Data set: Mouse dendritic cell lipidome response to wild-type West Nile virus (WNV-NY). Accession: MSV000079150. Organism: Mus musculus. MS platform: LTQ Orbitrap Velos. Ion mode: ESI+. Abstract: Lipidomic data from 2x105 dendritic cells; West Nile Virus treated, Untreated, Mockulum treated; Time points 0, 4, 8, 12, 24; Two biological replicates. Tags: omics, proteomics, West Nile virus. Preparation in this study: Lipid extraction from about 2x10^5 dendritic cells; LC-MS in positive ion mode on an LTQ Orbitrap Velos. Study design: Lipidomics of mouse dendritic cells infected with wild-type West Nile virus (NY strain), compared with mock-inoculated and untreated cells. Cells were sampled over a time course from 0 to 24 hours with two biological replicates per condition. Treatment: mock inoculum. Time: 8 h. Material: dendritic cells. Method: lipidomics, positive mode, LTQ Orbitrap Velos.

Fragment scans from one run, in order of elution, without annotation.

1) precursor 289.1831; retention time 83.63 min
175.130   0.17; 227.118   0.16; 229.043   1.00; 230.061   0.40; 231.129   0.21; 243.170   0.16; 261.270   0.16; 271.148   0.68; 272.042   0.16; 279.022   0.17

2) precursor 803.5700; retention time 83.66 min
219.207   1.00; 220.225   0.69; 221.186   0.24; 549.388   0.23; 709.197   0.71; 710.227   0.32; 729.845   0.21; 784.817   0.26; 785.979   0.62; 786.798   0.25

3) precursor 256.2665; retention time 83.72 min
157.987   0.11; 178.181   0.10; 180.031   0.35; 182.183   0.15; 194.981   0.11; 196.090   0.31; 200.165   0.14; 214.209   0.09; 238.125   1.00; 239.218   0.29

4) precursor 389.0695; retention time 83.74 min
194.988   0.06; 277.321   0.06; 295.346   0.06; 297.155   0.09; 328.948   0.09; 330.375   0.06; 333.196   0.06; 343.343   0.09; 371.221   1.00; 372.239   0.39

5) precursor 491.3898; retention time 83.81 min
403.341   0.19; 411.300   0.11; 431.324   0.18; 433.478   0.23; 449.498   0.11; 455.210   0.30; 464.872   0.15; 470.301   0.12; 473.436   1.00; 474.509   0.25

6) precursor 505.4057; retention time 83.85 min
283.220   0.19; 303.038   0.10; 405.023   0.11; 446.429   0.12; 447.316   0.10; 469.796   0.14; 478.393   0.24; 487.507   0.75; 488.456   1.00; 496.488   0.13

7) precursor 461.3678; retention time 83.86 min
85.099   0.32; 99.096   0.36; 141.148   0.77; 148.997   0.12; 155.098   0.48; 289.132   1.00; 303.152   0.76; 307.243   0.33; 321.229   0.34; 443.463   0.12

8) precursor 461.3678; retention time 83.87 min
141.133   0.76; 141.846   0.05; 149.072   0.14; 155.195   0.56; 289.220   1.00; 303.169   0.97; 307.192   0.36; 321.271   0.49; 443.449   0.11; 444.419   0.04

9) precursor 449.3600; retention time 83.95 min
99.097   0.20; 141.183   0.59; 142.088   0.48; 143.156   0.12; 289.214   0.35; 290.150   0.86; 291.147   1.00; 308.156   0.28; 309.246   0.30; 431.375   0.39

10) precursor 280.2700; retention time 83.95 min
95.087   0.05; 109.102   0.07; 114.092   0.04; 123.118   0.05; 128.108   0.04; 165.165   0.06; 179.181   0.05; 245.229   0.34; 263.240   0.57; 280.267   1.00

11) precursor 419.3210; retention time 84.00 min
127.080   0.89; 149.035   0.26; 167.124   0.11; 261.194   0.12; 275.169   1.00; 289.228   0.28; 293.199   0.24; 363.155   0.09; 401.432   0.62; 402.409   0.23

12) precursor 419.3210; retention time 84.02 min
127.098   0.94; 141.066   0.16; 149.066   0.44; 261.060   0.44; 275.001   1.00; 289.203   0.18; 293.188   0.50; 307.124   0.15; 401.405   0.54; 402.337   0.14

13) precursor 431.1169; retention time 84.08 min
98.985   1.00; 208.955   0.25; 210.952   0.12; 316.930   0.09; 361.030   0.06; 413.082   0.04

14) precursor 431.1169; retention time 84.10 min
209.025   0.08; 237.110   0.45; 318.917   0.38; 320.936   1.00; 321.835   0.05; 341.172   0.04; 343.079   0.11; 375.240   0.06; 413.313   0.23; 414.259   0.06

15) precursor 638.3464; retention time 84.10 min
337.026   0.04; 393.091   0.08; 394.094   0.08; 525.185   0.10; 526.188   0.25; 581.249   0.15; 582.252   1.00

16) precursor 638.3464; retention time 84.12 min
526.311   0.05; 581.309   0.15; 582.331   1.00; 583.313   0.04; 620.525   0.04; 621.486   0.14

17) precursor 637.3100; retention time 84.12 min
393.090   0.08; 525.185   0.19; 581.249   1.00; 637.312   0.33

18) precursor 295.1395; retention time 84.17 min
116.969   1.00; 122.912   0.16; 123.081   0.17; 159.019   0.14; 178.975   0.92; 180.918   0.87; 235.038   0.16; 253.044   0.14; 277.217   0.32; 278.289   0.15

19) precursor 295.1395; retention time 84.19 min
151.099   0.08; 219.143   0.10; 235.038   0.30; 237.068   0.24; 248.950   0.10; 250.281   0.12; 253.113   0.23; 267.297   0.09; 277.213   1.00; 278.275   0.27

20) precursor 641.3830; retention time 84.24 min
195.006   0.82; 267.248   0.24; 581.454   0.29; 582.536   0.21; 606.561   0.13; 612.151   0.16; 614.105   0.12; 622.538   0.32; 623.556   1.00; 624.456   0.52

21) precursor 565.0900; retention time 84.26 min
309.302   0.13; 327.396   0.09; 335.192   0.12; 371.042   1.00; 453.180   0.11; 509.212   0.79; 546.914   0.06; 547.753   0.24; 548.518   0.15; 556.704   0.06

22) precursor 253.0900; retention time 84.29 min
108.928   1.00; 116.969   0.95; 126.938   0.15; 132.964   0.70; 150.957   0.27; 150.975   0.12; 168.986   0.76; 193.004   0.23; 211.033   0.46; 235.110   0.70

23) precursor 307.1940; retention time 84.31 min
91.957   0.06; 94.940   0.07; 109.140   0.07; 121.030   0.68; 149.025   1.00; 156.132   0.07; 213.057   0.30; 224.967   0.07; 291.812   0.07

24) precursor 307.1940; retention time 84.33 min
141.105   0.15; 148.960   1.00; 167.061   0.30; 247.102   0.08; 249.156   0.11; 251.170   0.15; 271.212   0.08; 279.208   0.08; 289.237   0.59; 290.240   0.10

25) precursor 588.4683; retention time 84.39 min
128.098   0.16; 142.034   0.68; 339.275   0.10; 447.749   0.10; 514.193   0.10; 528.646   0.15; 530.235   0.22; 552.427   0.27; 570.447   0.56; 571.503   1.00

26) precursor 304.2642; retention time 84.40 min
118.985   0.04; 120.039   0.01; 219.757   0.01; 219.884   0.02; 232.039   0.01; 237.893   0.03; 259.183   0.01; 275.266   0.01; 286.219   0.02; 304.264   1.00

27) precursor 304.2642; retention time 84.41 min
134.140   0.24; 169.185   0.32; 214.132   0.19; 225.183   0.24; 244.204   0.38; 260.133   0.24; 261.254   0.27; 262.186   0.25; 286.289   1.00; 287.303   0.47

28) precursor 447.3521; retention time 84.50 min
99.072   0.19; 141.061   0.73; 148.932   0.08; 289.051   1.00; 307.263   0.36

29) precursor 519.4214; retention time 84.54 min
249.238   0.08; 279.242   0.07; 283.229   0.07; 311.293   0.14; 361.339   0.07; 459.313   0.11; 485.328   0.07; 501.451   1.00; 502.515   0.39; 503.465   0.20

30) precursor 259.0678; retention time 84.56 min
137.111   0.09; 149.098   0.14; 157.084   0.29; 185.146   0.51; 199.212   0.34; 203.162   0.27; 217.148   0.25; 231.269   0.20; 241.194   1.00; 242.233   0.32

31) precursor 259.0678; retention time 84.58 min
109.142   0.10; 156.964   0.07; 175.086   0.18; 203.195   0.11; 212.954   0.08; 217.077   0.61; 231.185   0.16; 241.176   1.00; 242.248   0.28; 245.124   0.15

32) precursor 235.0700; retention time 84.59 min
108.928   0.06; 128.969   0.04; 132.964   0.05; 157.001   0.38; 175.012   0.07; 193.022   1.00; 235.070   0.26

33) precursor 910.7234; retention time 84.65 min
397.340   0.39; 465.482   0.30; 479.428   0.33; 547.499   0.56; 608.570   0.91; 626.514   0.49; 637.494   0.39; 656.845   0.26; 847.692   0.46; 892.882   1.00

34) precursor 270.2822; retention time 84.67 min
95.126   0.05; 184.786   0.05; 212.096   0.09; 213.100   0.06; 215.264   0.06; 224.186   0.10; 227.143   0.07; 228.171   0.13; 252.201   1.00; 253.229   0.19

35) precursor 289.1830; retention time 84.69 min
106.087   0.08; 116.910   0.19; 121.030   0.09; 125.001   0.10; 144.942   0.11; 162.975   0.10; 172.973   1.00; 174.916   0.97; 224.969   0.08; 229.037   0.21

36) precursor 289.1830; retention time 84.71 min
205.237   0.08; 215.186   0.17; 218.169   0.07; 228.196   0.09; 229.052   0.84; 230.099   0.28; 243.193   0.17; 247.209   0.11; 271.154   1.00; 273.045   0.15

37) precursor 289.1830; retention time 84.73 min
106.051   0.16; 163.082   0.13; 189.075   0.37; 217.256   0.11; 229.065   1.00; 230.094   0.24; 243.181   0.12; 261.147   0.14; 271.209   0.65; 272.976   0.12

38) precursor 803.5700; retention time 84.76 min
219.215   0.83; 220.171   0.44; 535.696   0.11; 683.334   0.11; 709.414   0.47; 715.855   0.15; 743.447   0.16; 767.124   0.19; 785.676   1.00; 786.687   0.42

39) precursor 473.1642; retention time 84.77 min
116.969   0.20; 123.082   0.05; 145.953   0.05; 195.038   1.00; 198.037   0.05; 216.225   0.05; 237.085   0.41; 244.965   0.06; 283.245   0.05; 324.201   0.05

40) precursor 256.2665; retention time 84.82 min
116.127   0.11; 168.147   0.07; 180.121   0.19; 197.085   0.11; 213.157   0.07; 214.213   0.21; 220.247   0.16; 228.199   0.19; 238.184   1.00; 239.159   0.81

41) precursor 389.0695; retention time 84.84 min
137.036   0.11; 195.111   0.11; 277.200   0.11; 304.329   0.06; 329.236   0.11; 343.243   0.07; 347.180   0.08; 353.213   0.09; 371.215   1.00; 372.312   0.63

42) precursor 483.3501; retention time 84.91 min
213.105   0.10; 227.160   0.13; 329.313   0.34; 343.236   0.31; 395.059   0.12; 423.276   0.25; 425.265   0.16; 455.047   0.11; 465.366   1.00; 466.340   0.45

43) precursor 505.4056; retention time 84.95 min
221.211   0.12; 235.118   0.16; 269.152   0.09; 355.160   0.14; 386.158   0.08; 447.338   0.13; 469.450   0.12; 478.301   0.16; 487.420   0.87; 488.340   1.00

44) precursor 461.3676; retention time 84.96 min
85.121   0.27; 99.094   0.32; 141.118   0.73; 155.109   0.43; 167.088   0.08; 289.087   1.00; 303.145   0.70; 307.185   0.48; 321.155   0.40; 443.336   0.09

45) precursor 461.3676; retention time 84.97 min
99.106   0.37; 113.138   0.08; 141.064   0.88; 149.056   0.07; 155.132   0.42; 289.145   1.00; 303.150   0.90; 307.179   0.46; 321.194   0.48; 443.312   0.14

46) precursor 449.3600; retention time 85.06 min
85.001   0.40; 141.018   0.96; 142.078   0.57; 143.131   0.20; 289.190   0.37; 290.127   1.00; 291.160   0.93; 308.182   0.40; 309.113   0.40; 431.470   0.17

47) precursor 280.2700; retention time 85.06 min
95.087   0.05; 109.102   0.06; 123.118   0.05; 128.108   0.04; 149.134   0.04; 151.150   0.04; 165.165   0.06; 245.229   0.34; 263.240   0.56; 280.266   1.00

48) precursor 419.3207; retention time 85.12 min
113.144   0.12; 127.161   0.77; 148.962   0.41; 166.931   0.12; 261.104   0.10; 274.983   1.00; 289.095   0.15; 293.151   0.21; 401.323   0.37; 402.180   0.12

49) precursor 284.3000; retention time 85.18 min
127.143   0.04; 158.208   0.16; 177.175   0.05; 223.134   0.06; 247.305   0.06; 248.270   0.06; 249.296   0.49; 256.246   0.21; 266.263   0.35; 267.247   1.00

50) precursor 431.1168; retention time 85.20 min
209.027   0.15; 210.935   0.05; 237.110   0.57; 318.910   0.56; 319.993   0.05; 320.947   1.00; 343.154   0.11; 371.241   0.11; 375.352   0.11; 413.090   0.38

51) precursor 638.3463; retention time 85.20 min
337.025   0.03; 393.090   0.08; 394.094   0.09; 525.186   0.08; 526.189   0.25; 581.249   0.12; 582.251   1.00

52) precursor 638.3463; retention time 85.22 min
526.345   0.05; 581.279   0.12; 582.312   1.00; 583.401   0.04; 620.819   0.07; 621.558   0.11

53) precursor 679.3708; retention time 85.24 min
409.473   0.13; 509.506   0.12; 523.825   0.10; 547.640   0.10; 591.362   0.13; 619.474   0.10; 623.539   0.11; 643.616   0.11; 661.414   0.64; 662.484   1.00

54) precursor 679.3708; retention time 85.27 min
233.159   0.11; 292.253   0.12; 312.325   0.10; 385.411   0.12; 575.445   0.14; 617.752   0.12; 618.414   0.15; 661.454   1.00; 662.530   0.84; 670.747   0.15

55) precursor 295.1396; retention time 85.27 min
109.103   0.17; 116.969   1.00; 122.912   0.23; 159.015   0.12; 178.975   0.92; 180.918   0.97; 225.047   0.12; 235.039   0.17; 277.210   0.24; 278.289   0.12

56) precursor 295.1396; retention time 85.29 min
207.082   0.13; 221.167   0.11; 235.156   0.26; 237.199   0.32; 239.194   0.18; 253.181   0.12; 259.246   0.11; 267.130   0.15; 277.288   1.00; 278.306   0.19

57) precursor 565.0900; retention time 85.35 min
279.094   0.11; 281.344   0.19; 309.334   0.24; 327.407   0.09; 335.232   0.30; 371.028   1.00; 453.042   0.11; 509.231   0.87; 547.151   0.25; 548.086   0.41

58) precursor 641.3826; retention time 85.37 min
195.024   1.00; 283.273   0.22; 284.348   0.17; 367.898   0.16; 583.082   0.23; 585.453   0.30; 597.472   0.16; 622.563   0.16; 623.558   0.85; 624.392   0.56

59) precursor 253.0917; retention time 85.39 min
98.985   0.12; 108.928   1.00; 116.969   0.81; 132.964   0.64; 150.957   0.23; 168.986   0.48; 193.005   0.13; 211.033   0.22; 235.110   0.74; 235.184   0.13

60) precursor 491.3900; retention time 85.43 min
403.384   0.34; 417.253   0.16; 431.198   0.20; 433.329   0.24; 441.531   0.16; 449.023   0.24; 454.813   0.23; 455.521   0.12; 473.466   1.00; 474.400   0.22
